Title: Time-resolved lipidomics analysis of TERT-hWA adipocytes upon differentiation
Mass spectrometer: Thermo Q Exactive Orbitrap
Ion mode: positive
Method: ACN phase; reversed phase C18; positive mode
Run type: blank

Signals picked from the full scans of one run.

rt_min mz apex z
10.85 708.511 4.3e7 1
10.85 685.435 1.9e7 1
10.85 764.574 1.0e7 1
10.85 750.558 3.8e6 1
10.85 723.510 3.7e6 1
10.85 736.542 2.3e6 1
10.85 694.496 1.6e6 1
10.85 726.462 1.6e6 1
10.85 778.591 9.2e5 1
10.85 722.528 5.9e5 -
10.85 753.424 4.7e5 1
10.85 784.526 4.4e5 1
10.85 792.606 3.1e5 1
10.85 796.564 3.0e5 1
10.85 745.491 2.8e5 1
10.85 796.527 2.1e5 1
10.85 721.508 2.0e5 -
10.85 821.410 1.8e5 1
10.85 824.522 1.5e5 1
10.85 777.569 1.5e5 -
10.89 1075.713 3.4e5 1
10.93 610.184 9.2e6 1
11.21 550.218 2.0e5 1
11.29 537.396 3.3e5 1
11.29 532.440 1.8e5 -
11.43 436.343 1.6e6 1
11.52 504.361 1.7e5 -
11.74 358.202 6.1e5 -
11.87 568.579 2.1e5 1
11.92 537.536 1.1e7 1
11.92 559.518 6.9e6 1
11.92 582.594 4.4e6 1
11.92 638.657 5.6e5 1
11.92 575.492 5.3e5 1
11.92 624.641 2.2e5 1
11.92 1096.047 1.4e5 1
11.92 610.625 1.4e5 1
12.01 684.204 1.5e7 1
12.01 712.235 1.7e5 1
12.27 679.432 6.2e5 1
12.27 724.489 4.7e5 1
12.27 717.388 2.5e5 1
12.32 744.171 4.0e5 -
12.32 745.171 3.1e5 1
12.32 641.513 1.4e5 1
12.54 324.217 7.4e5 -
12.54 359.205 1.7e5 -
12.58 624.237 3.5e6 1
12.85 529.462 2.0e5 1
12.85 597.486 1.9e5 1
13.07 372.136 1.8e5 -
13.12 548.505 1.7e7 1
13.12 569.434 6.9e6 1
13.12 576.536 5.5e6 1
13.12 553.460 2.6e6 1
13.12 475.415 6.0e5 1
13.12 531.478 2.8e5 1
13.12 562.520 2.8e5 1
13.25 758.222 8.6e6 1
13.43 414.184 1.6e5 -
13.47 638.572 2.1e5 1
13.52 565.567 5.9e6 1
13.52 587.549 3.8e6 1
13.52 610.625 2.0e6 1
13.52 666.688 3.3e5 1
13.52 603.523 2.9e5 1
13.52 643.528 2.7e5 1
13.60 617.512 2.0e5 1
13.60 818.190 2.0e5 1
13.83 698.256 6.6e6 1
13.87 726.287 1.9e5 1
14.40 832.241 2.7e6 1
14.40 429.241 6.7e5 1
14.45 647.460 5.6e6 1
14.98 772.275 2.9e6 1
15.07 593.599 1.1e6 1
15.07 615.581 6.9e5 1
15.07 638.657 3.0e5 1
15.20 619.528 1.5e5 -
15.38 906.261 8.5e5 -
15.38 907.262 7.9e5 1
16.00 846.294 5.8e5 1
16.23 351.100 2.8e5 -
16.27 980.280 5.0e5 -
16.27 981.280 5.0e5 1
16.54 647.560 1.4e5 1
17.03 737.574 2.3e5 1
17.12 1054.299 4.4e5 1
17.92 1128.318 4.3e5 1
18.80 838.839 1.5e5 -
19.20 692.836 2.8e5 1
19.47 702.864 3.2e5 -
19.65 705.584 2.4e5 1
19.65 903.742 1.4e5 1
19.96 498.902 9.3e5 -
20.09 682.807 1.4e5 -
20.14 566.890 6.2e5 -
20.18 760.823 2.0e5 1
20.62 634.877 4.2e5 -
20.62 905.758 2.0e5 1
20.62 900.803 1.8e5 1
20.62 853.727 1.6e5 1
20.62 848.770 1.5e5 1
20.67 430.914 1.4e6 -
20.76 879.742 2.9e5 1
20.76 874.787 2.8e5 1
20.76 359.241 2.3e5 -
20.84 735.540 3.9e5 1
20.84 730.585 2.1e5 1
21.11 317.115 2.3e5 -
21.29 556.861 4.2e5 -
21.51 907.774 2.9e5 1
21.51 902.818 2.8e5 1
21.69 876.802 3.1e5 1
21.69 881.758 2.9e5 1
21.86 850.787 1.7e5 1
21.86 828.811 1.7e5 -
21.86 855.742 1.7e5 1
21.91 770.852 2.2e5 -
22.17 624.848 3.5e5 -
22.62 546.832 1.9e5 -
22.75 558.858 1.5e5 -
23.86 314.269 1.6e5 -
25.01 490.870 1.9e5 -
25.10 614.819 1.6e5 -
26.69 422.327 1.6e5 -
26.91 419.316 5.8e5 -
26.91 329.158 1.6e5 -
26.95 335.222 1.4e5 -
26.99 548.505 3.7e6 1
26.99 764.575 2.1e5 -
26.99 459.303 1.7e5 1
26.99 324.275 1.6e5 -
26.99 260.186 1.4e5 -
27.04 372.320 1.9e5 -
27.04 272.150 1.6e5 -
27.08 251.047 4.4e5 -
27.08 414.313 1.6e5 -
27.17 253.180 1.6e5 -
27.17 257.190 1.5e5 -
27.22 492.406 5.1e5 -
27.22 550.511 3.1e5 -
27.22 527.436 1.4e5 -
27.26 272.186 2.3e5 -
27.30 371.316 7.8e5 -
27.30 403.233 1.9e5 -
27.39 329.005 2.7e6 -
27.39 262.913 2.0e5 -
27.44 391.285 8.9e6 1
27.44 279.159 7.2e6 -
27.44 327.008 2.8e6 -
27.44 369.125 7.0e5 -
27.44 438.380 5.8e5 -
27.44 255.159 3.1e5 -
27.44 328.082 3.1e5 -
27.44 363.253 2.0e5 -
27.44 475.416 1.8e5 -
27.44 315.253 1.7e5 -
27.48 277.129 5.4e5 -
27.48 394.353 5.4e5 -
27.48 267.196 2.9e5 1
27.48 331.203 2.4e5 -
27.53 251.186 6.5e5 1
27.57 313.144 3.1e6 -
27.61 354.286 4.2e5 -
27.61 297.243 3.3e5 -
27.61 275.259 2.8e5 -
27.61 330.900 1.8e5 -
27.61 319.225 1.7e5 -
27.61 252.998 1.6e5 -
27.61 378.213 1.6e5 -
27.61 279.232 1.6e5 -
27.66 327.078 1.2e6 -
27.66 288.956 4.8e5 -
27.66 251.001 2.3e5 -
27.66 546.344 1.4e5 -
27.75 562.367 1.8e5 -
27.79 356.280 1.5e5 -
27.79 450.358 1.5e5 -
27.84 314.147 6.6e5 -
27.84 274.165 1.4e5 -
27.92 284.962 1.5e6 -
27.92 294.155 2.0e5 -
27.92 492.442 1.9e5 -
27.92 261.243 1.4e5 -
27.92 338.269 1.4e5 -
27.97 304.249 7.4e5 -
27.97 287.222 4.5e5 1
27.97 361.223 3.9e5 -
27.97 378.249 3.6e5 -
27.97 300.290 1.5e5 -
28.10 370.129 1.8e5 -
28.10 483.409 1.6e5 -
28.10 428.199 1.4e5 -
28.19 269.248 1.8e5 -
28.19 420.320 1.7e5 -
28.23 493.409 1.7e5 -
28.28 313.193 5.3e5 -
28.28 328.012 3.1e5 -
28.28 478.390 2.9e5 -
